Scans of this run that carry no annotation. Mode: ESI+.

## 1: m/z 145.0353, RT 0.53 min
#peak_mz, I(rel)
53.9398, 1
72.0814, 2
78.9974, 3
84.9597, 12
97.0077, 6
103.0542, 15
104.0090, 4
104.0581, 2
112.1127, 1
121.9667, 4
122.0192, 100
126.9554, 6
145.0351, 1

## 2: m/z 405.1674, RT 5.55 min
#peak_mz, I(rel)
69.0343, 6
86.0879, 6
138.0260, 6
405.1681, 100

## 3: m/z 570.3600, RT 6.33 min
#peak_mz, I(rel)
86.0966, 12
88.0399, 7
104.1070, 100
184.0734, 86

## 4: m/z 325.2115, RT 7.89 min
#peak_mz, I(rel)
86.9641, 7
233.8998, 22
261.8946, 25
325.2117, 100

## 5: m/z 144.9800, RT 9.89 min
#peak_mz, I(rel)
62.9295, 21
103.9556, 11
121.9662, 100
131.9620, 1
144.9823, 2

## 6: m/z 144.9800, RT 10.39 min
#peak_mz, I(rel)
62.9294, 19
103.9555, 10
121.9662, 100
144.9821, 3

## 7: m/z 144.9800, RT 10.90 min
#peak_mz, I(rel)
62.9295, 18
103.9556, 15
121.9662, 100
131.9619, 1
144.9825, 2

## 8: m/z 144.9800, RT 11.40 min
#peak_mz, I(rel)
62.9295, 18
103.9557, 12
121.9662, 100
122.9701, 1
144.9824, 3

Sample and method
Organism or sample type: Mus musculus
Mass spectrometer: Q Exactive
Preparation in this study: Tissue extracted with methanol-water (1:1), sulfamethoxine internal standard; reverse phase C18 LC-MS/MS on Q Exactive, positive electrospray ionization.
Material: uterus
Sex: female
Extract: methanol-water (1:1)
Method: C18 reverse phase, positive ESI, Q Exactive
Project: ABX 3D Mouse Plates 17-21
MassIVE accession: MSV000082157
